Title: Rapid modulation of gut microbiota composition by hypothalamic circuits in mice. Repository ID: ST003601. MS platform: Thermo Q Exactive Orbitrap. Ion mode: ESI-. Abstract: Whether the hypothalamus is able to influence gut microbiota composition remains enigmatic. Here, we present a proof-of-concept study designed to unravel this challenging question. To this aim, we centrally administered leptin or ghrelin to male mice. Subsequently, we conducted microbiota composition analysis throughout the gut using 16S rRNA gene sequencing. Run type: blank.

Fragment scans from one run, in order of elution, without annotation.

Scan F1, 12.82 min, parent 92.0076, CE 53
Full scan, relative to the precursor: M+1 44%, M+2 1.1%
51.5568 Th / 77;
58.6943 Th / 86;
59.1514 Th / 86;
59.6626 Th / 86;
60.6108 Th / 78;
65.4563 Th / 98;
67.2741 Th / 90;
68.1099 Th / 85;
68.8764 Th / 90;
77.3144 Th / 86;
85.7986 Th / 100

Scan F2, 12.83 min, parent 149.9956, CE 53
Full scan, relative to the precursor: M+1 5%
52.4436 Th / 58;
56.2711 Th / 57;
86.2041 Th / 67;
91.9922 Th / 100;
148.1531 Th / 56;
149.9960 Th / 85

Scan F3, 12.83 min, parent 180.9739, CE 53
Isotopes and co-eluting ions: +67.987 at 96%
53.1440 Th / 61;
57.3890 Th / 56;
59.2741 Th / 52;
92.9214 Th / 58;
112.9871 Th / 100;
133.6170 Th / 59

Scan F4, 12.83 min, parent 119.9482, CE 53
56.9871 Th / 4;
61.9883 Th / 100;
93.0375 Th / 5;
101.8528 Th / 4

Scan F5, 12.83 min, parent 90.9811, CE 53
53.4200 Th / 91;
68.1386 Th / 100

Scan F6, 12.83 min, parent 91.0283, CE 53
53.4721 Th / 86;
60.0424 Th / 93;
66.4199 Th / 99;
71.6484 Th / 87;
77.6789 Th / 100;
80.6304 Th / 87;
85.3539 Th / 88

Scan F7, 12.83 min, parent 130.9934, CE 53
51.1883 Th / 7;
54.3394 Th / 8;
61.9884 Th / 100;
66.4611 Th / 9;
67.3092 Th / 8;
72.5880 Th / 8;
73.6111 Th / 8;
89.6211 Th / 9;
91.9908 Th / 14;
98.1399 Th / 8

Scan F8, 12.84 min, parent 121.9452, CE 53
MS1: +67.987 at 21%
60.3898 Th / 11;
61.9884 Th / 100;
73.1977 Th / 14;
94.0315 Th / 15;
118.4835 Th / 14

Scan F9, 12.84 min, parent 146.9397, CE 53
61.9884 Th / 100

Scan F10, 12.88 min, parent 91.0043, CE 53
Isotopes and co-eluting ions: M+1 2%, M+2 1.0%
51.9140 Th / 84;
54.9790 Th / 90;
57.7762 Th / 86;
59.1683 Th / 84;
61.9261 Th / 90;
63.7042 Th / 81;
79.7881 Th / 100

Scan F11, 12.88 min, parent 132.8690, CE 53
60.9353 Th / 8;
68.9958 Th / 49;
84.9401 Th / 8;
102.0420 Th / 10;
132.8693 Th / 100

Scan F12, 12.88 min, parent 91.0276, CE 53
60.1418 Th / 91;
66.9330 Th / 100

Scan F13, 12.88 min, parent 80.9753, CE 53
65.9041 Th / 92;
75.8092 Th / 100

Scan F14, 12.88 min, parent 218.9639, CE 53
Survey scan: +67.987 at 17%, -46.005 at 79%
76.9705 Th / 19;
92.9821 Th / 6;
154.9489 Th / 100;
172.9596 Th / 14

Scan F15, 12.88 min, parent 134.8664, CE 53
53.9184 Th / 8;
65.0147 Th / 22;
66.0100 Th / 9;
70.0290 Th / 11;
85.9992 Th / 10;
89.0251 Th / 14;
91.9918 Th / 13;
92.0262 Th / 39;
98.0820 Th / 11;
125.0330 Th / 11;
134.8668 Th / 100

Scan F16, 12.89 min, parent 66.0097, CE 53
51.1119 Th / 4;
52.1951 Th / 5;
59.1764 Th / 5;
62.7143 Th / 6;
66.0098 Th / 100

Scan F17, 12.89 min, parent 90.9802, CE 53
54.5005 Th / 99;
89.0403 Th / 100

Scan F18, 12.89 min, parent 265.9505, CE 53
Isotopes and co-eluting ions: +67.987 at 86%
50.0667 Th / 15;
61.9857 Th / 17;
61.9883 Th / 100;
91.9886 Th / 25;
91.9935 Th / 25;
93.8667 Th / 15;
141.8315 Th / 16;
171.0338 Th / 19;
251.0587 Th / 18

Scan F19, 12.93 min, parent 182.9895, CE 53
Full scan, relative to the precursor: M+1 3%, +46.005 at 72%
68.9958 Th / 100;
112.9871 Th / 24

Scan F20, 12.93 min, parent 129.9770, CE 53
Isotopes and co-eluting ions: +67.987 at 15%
61.9883 Th / 100

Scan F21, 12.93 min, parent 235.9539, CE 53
61.9883 Th / 100;
91.9898 Th / 3

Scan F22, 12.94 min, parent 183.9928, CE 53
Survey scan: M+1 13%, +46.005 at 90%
68.9958 Th / 100;
69.9994 Th / 43;
112.9870 Th / 15;
113.9903 Th / 9;
155.1597 Th / 10

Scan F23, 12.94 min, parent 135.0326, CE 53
54.9430 Th / 13;
65.0147 Th / 32;
91.9885 Th / 18;
91.9937 Th / 14;
92.0263 Th / 100;
105.0176 Th / 11;
135.0326 Th / 47

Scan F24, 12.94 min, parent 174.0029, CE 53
58.0735 Th / 7;
61.9884 Th / 100;
71.9813 Th / 9;
120.0873 Th / 7;
126.0350 Th / 7

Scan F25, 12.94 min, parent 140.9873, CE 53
68.9922 Th / 97;
73.8790 Th / 88;
80.0414 Th / 73;
83.1121 Th / 78;
91.9933 Th / 100;
109.0596 Th / 78

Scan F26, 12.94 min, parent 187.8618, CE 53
61.9884 Th / 100;
66.9582 Th / 19;
73.0386 Th / 21;
141.8700 Th / 40;
159.8816 Th / 29

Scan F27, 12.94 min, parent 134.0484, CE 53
50.9683 Th / 36;
62.0643 Th / 49;
91.9204 Th / 47;
107.0372 Th / 72;
110.0439 Th / 43;
134.0486 Th / 100

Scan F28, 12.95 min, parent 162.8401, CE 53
53.2334 Th / 73;
69.6550 Th / 84;
91.9905 Th / 95;
105.0590 Th / 93;
113.3004 Th / 100;
141.7800 Th / 97

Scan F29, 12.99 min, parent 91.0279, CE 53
52.0112 Th / 81;
53.0536 Th / 84;
57.9982 Th / 85;
63.0618 Th / 83;
64.9961 Th / 98;
67.0933 Th / 100;
69.9305 Th / 82;
71.0846 Th / 86;
72.9876 Th / 90;
74.0879 Th / 84;
75.0373 Th / 87;
76.9956 Th / 95;
84.0764 Th / 91;
89.0323 Th / 82

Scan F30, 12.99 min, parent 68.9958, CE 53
54.3871 Th / 96;
55.3458 Th / 92;
59.0286 Th / 100;
61.3807 Th / 98

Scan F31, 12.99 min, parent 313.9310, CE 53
50.5937 Th / 14;
51.6119 Th / 12;
54.4181 Th / 14;
61.9883 Th / 100;
63.7429 Th / 18;
67.4389 Th / 16;
68.4122 Th / 15;
68.4167 Th / 14;
75.1175 Th / 15;
120.3673 Th / 16;
124.3389 Th / 15;
132.2385 Th / 16;
139.5220 Th / 17;
244.7143 Th / 19

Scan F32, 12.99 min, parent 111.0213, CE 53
56.5453 Th / 52;
60.7229 Th / 62;
67.2334 Th / 53;
111.0217 Th / 100

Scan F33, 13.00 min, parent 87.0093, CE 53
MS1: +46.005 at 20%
76.8251 Th / 97;
80.0305 Th / 82;
87.0097 Th / 100

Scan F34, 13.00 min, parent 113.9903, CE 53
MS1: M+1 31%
57.5261 Th / 67;
58.5497 Th / 61;
68.9958 Th / 74;
91.9909 Th / 100;
107.3174 Th / 62

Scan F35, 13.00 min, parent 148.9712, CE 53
58.4120 Th / 29;
61.9885 Th / 99;
63.9926 Th / 100;
79.3116 Th / 31;
83.6806 Th / 29;
91.9920 Th / 39;
110.6499 Th / 25;
127.5637 Th / 29

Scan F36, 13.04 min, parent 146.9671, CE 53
61.9883 Th / 100

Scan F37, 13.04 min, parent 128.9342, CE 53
53.9282 Th / 27;
59.6750 Th / 21;
75.6501 Th / 24;
84.9441 Th / 100;
87.2559 Th / 26;
102.1252 Th / 28

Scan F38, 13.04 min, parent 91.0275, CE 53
59.1239 Th / 80;
59.9933 Th / 76;
61.7953 Th / 86;
63.6423 Th / 100;
85.5388 Th / 96

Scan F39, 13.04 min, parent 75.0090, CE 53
75.0091 Th / 100

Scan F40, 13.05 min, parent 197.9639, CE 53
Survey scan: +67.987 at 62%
59.9312 Th / 6;
61.9883 Th / 100;
68.9959 Th / 7;
186.0073 Th / 7

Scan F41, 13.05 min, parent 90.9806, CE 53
50.9546 Th / 68;
52.7951 Th / 61;
54.9236 Th / 63;
76.2259 Th / 75;
82.5074 Th / 100;
87.8755 Th / 75

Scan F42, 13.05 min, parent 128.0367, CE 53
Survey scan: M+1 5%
52.0798 Th / 43;
84.9439 Th / 100;
91.9931 Th / 68;
121.0886 Th / 46

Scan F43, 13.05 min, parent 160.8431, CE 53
51.9793 Th / 76;
67.0839 Th / 78;
67.9268 Th / 84;
73.9969 Th / 81;
76.0235 Th / 80;
77.9523 Th / 82;
92.0661 Th / 78;
95.9718 Th / 100;
98.0840 Th / 84;
99.0697 Th / 80;
105.1093 Th / 92;
112.9888 Th / 82;
155.0530 Th / 81;
155.0735 Th / 85

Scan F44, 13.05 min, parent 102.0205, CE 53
51.3679 Th / 76;
54.4398 Th / 82;
59.6413 Th / 75;
81.5750 Th / 100;
84.5559 Th / 95

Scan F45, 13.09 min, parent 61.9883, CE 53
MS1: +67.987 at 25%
61.9883 Th / 100

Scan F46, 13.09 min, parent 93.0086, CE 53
58.0075 Th / 49;
65.0146 Th / 57;
93.0096 Th / 100

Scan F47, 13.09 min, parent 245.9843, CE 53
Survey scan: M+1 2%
61.9883 Th / 100

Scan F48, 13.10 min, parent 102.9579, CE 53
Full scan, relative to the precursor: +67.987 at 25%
51.5079 Th / 87;
60.9019 Th / 95;
91.9907 Th / 100

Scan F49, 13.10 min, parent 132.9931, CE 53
56.0302 Th / 17;
63.0049 Th / 16;
64.8996 Th / 16;
68.9960 Th / 100;
84.8847 Th / 16;
91.1034 Th / 18;
91.9896 Th / 29;
112.0530 Th / 20

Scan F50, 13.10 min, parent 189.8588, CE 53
52.6612 Th / 19;
61.9884 Th / 100;
73.6270 Th / 20;
86.7422 Th / 22;
90.5785 Th / 21;
111.4602 Th / 18;
112.2155 Th / 19;
129.6317 Th / 19;
131.2426 Th / 20;
135.1548 Th / 21;
140.3392 Th / 25

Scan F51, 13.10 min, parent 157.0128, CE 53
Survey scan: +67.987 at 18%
56.2532 Th / 36;
56.2917 Th / 34;
72.5634 Th / 45;
89.0251 Th / 100;
91.9901 Th / 56;
111.8968 Th / 37;
125.1944 Th / 37

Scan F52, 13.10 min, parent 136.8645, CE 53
51.9239 Th / 22;
55.1763 Th / 26;
65.3617 Th / 35;
70.2047 Th / 22;
75.5298 Th / 24;
93.0356 Th / 39;
95.7432 Th / 30;
124.2818 Th / 31;
136.8642 Th / 100

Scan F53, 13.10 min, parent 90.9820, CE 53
55.1623 Th / 76;
66.6746 Th / 100;
71.1512 Th / 89;
72.3527 Th / 77;
72.8959 Th / 78;
82.4952 Th / 81

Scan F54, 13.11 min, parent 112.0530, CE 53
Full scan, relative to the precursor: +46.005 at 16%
91.9929 Th / 50;
101.1099 Th / 33;
112.0526 Th / 100

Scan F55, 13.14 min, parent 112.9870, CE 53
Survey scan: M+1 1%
68.9958 Th / 100;
112.9878 Th / 4

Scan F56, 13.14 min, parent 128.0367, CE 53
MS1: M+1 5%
56.5170 Th / 7;
57.5495 Th / 7;
59.0980 Th / 6;
61.5610 Th / 7;
128.0368 Th / 100

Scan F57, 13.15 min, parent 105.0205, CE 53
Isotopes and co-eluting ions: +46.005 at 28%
51.5979 Th / 11;
53.1245 Th / 11;
59.0139 Th / 100;
63.6109 Th / 13;
65.0283 Th / 13;
70.2912 Th / 14

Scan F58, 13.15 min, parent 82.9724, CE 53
51.7669 Th / 96;
52.6883 Th / 91;
59.5740 Th / 100;
60.6042 Th / 97;
62.8462 Th / 96

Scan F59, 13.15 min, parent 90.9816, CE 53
51.9254 Th / 92;
82.2350 Th / 93;
84.6985 Th / 93;
85.2789 Th / 100

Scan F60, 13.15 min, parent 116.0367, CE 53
54.4938 Th / 100;
54.6538 Th / 96;
66.0844 Th / 86;
86.3508 Th / 91;
86.9000 Th / 90;
93.7170 Th / 83

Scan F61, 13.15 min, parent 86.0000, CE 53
61.9986 Th / 17;
86.0000 Th / 100

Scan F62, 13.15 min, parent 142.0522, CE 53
51.1899 Th / 72;
53.4885 Th / 75;
54.1141 Th / 72;
55.3821 Th / 90;
55.8683 Th / 90;
57.1237 Th / 78;
57.6893 Th / 81;
57.8452 Th / 76;
65.5623 Th / 86;
84.2632 Th / 81;
85.5931 Th / 88;
86.6975 Th / 100;
91.9895 Th / 96;
112.2515 Th / 86

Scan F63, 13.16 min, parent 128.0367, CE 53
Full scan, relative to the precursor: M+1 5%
61.9883 Th / 100;
91.9930 Th / 3

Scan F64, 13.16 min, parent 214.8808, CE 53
50.0138 Th / 21;
61.9884 Th / 100;
91.9914 Th / 53;
122.8957 Th / 76;
171.8660 Th / 22;
210.7689 Th / 22

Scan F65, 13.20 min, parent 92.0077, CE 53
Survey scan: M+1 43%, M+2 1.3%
54.7167 Th / 100;
56.1908 Th / 76

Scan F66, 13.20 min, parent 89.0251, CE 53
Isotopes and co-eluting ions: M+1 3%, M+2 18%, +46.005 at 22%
71.0140 Th / 4;
72.5205 Th / 4;
80.4774 Th / 3;
86.3516 Th / 4;
89.0251 Th / 100

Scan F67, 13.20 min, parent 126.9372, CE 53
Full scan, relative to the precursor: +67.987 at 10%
82.9467 Th / 100;
91.9923 Th / 39;
108.9657 Th / 16

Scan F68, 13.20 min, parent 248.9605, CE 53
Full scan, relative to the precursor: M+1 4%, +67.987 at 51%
58.8964 Th / 72;
91.9889 Th / 79;
91.9935 Th / 100;
116.0142 Th / 84

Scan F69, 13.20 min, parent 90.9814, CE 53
52.8692 Th / 100;
57.3332 Th / 85;
63.4157 Th / 99;
64.8144 Th / 90;
68.4290 Th / 97;
74.2110 Th / 90;
75.3409 Th / 82;
75.4868 Th / 92;
81.8228 Th / 95

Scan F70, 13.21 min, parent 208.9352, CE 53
62.0367 Th / 43;
67.0326 Th / 43;
91.9899 Th / 100;
145.9505 Th / 45

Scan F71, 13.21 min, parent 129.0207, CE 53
50.8260 Th / 28;
60.6824 Th / 28;
67.6247 Th / 30;
84.9438 Th / 100;
91.5979 Th / 36;
91.9927 Th / 71;
124.5099 Th / 34

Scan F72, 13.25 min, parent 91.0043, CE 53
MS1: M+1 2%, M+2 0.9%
56.2604 Th / 100

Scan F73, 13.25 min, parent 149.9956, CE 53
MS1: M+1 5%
66.9908 Th / 65;
91.9907 Th / 85;
106.0058 Th / 100;
146.0027 Th / 74

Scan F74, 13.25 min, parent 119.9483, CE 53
58.4066 Th / 4;
61.9883 Th / 100;
65.7558 Th / 4;
78.2309 Th / 5;
91.9893 Th / 6

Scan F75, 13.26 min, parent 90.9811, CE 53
51.1798 Th / 89;
81.4476 Th / 100

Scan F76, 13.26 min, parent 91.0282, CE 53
52.9121 Th / 65;
53.0293 Th / 70;
56.0838 Th / 76;
59.9851 Th / 97;
60.0768 Th / 67;
69.0016 Th / 69;
69.0173 Th / 69;
72.9097 Th / 84;
78.1034 Th / 65;
80.0884 Th / 100;
81.9095 Th / 91;
83.8737 Th / 82;
86.9600 Th / 76;
87.9540 Th / 73

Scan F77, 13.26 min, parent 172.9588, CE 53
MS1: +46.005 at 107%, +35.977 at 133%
68.9495 Th / 6;
76.9706 Th / 25;
91.9912 Th / 13;
98.9526 Th / 9;
122.9208 Th / 9;
128.8797 Th / 10;
154.9486 Th / 100

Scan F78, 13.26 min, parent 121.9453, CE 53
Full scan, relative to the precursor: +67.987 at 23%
61.9883 Th / 100;
91.9900 Th / 28;
94.0313 Th / 11;
98.1187 Th / 11

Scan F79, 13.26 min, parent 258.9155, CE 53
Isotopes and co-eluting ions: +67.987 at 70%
50.9435 Th / 32;
78.0090 Th / 40;
91.9904 Th / 100;
227.9656 Th / 45

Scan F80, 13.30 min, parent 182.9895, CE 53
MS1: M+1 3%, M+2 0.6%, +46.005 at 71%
68.9958 Th / 100;
112.9870 Th / 25

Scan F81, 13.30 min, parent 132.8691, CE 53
51.0682 Th / 14;
54.6659 Th / 15;
60.3260 Th / 19;
68.9958 Th / 94;
81.2402 Th / 16;
102.2215 Th / 17;
130.4815 Th / 17;
132.8691 Th / 100

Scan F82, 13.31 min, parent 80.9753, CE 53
50.0893 Th / 86;
52.1694 Th / 89;
54.0845 Th / 91;
62.7297 Th / 100;
65.7855 Th / 89;
68.2626 Th / 95;
71.0109 Th / 98

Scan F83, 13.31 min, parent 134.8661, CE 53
65.0146 Th / 35;
65.0491 Th / 11;
66.0097 Th / 11;
66.8874 Th / 11;
89.0251 Th / 18;
91.9907 Th / 14;
92.0263 Th / 74;
99.0246 Th / 12;
134.8670 Th / 100

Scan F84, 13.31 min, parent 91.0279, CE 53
52.6501 Th / 88;
56.3099 Th / 83;
58.5630 Th / 88;
77.0732 Th / 100;
86.9630 Th / 96

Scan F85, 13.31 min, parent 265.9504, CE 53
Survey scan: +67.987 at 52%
56.7372 Th / 15;
59.9519 Th / 14;
60.4658 Th / 15;
61.9884 Th / 100;
63.2476 Th / 14;
72.0859 Th / 17;
81.7405 Th / 16;
100.6373 Th / 15;
128.2781 Th / 18

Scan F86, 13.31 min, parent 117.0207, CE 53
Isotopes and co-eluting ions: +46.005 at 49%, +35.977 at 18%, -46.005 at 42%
73.0300 Th / 100;
91.9928 Th / 36;
99.9271 Th / 38;
117.0214 Th / 25

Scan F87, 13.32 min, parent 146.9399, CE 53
61.9884 Th / 100

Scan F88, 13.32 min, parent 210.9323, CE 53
51.0057 Th / 53;
91.9893 Th / 100;
122.0422 Th / 49;
133.0395 Th / 59;
179.0935 Th / 67

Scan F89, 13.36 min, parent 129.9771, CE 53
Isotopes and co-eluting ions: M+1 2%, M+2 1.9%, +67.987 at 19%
61.9883 Th / 100

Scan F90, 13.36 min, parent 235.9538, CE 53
61.9884 Th / 100;
91.9913 Th / 3

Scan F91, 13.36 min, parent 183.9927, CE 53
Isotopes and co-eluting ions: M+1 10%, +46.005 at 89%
61.0735 Th / 9;
68.9959 Th / 100;
69.9993 Th / 52;
91.9924 Th / 11;
112.9873 Th / 10;
113.9904 Th / 25
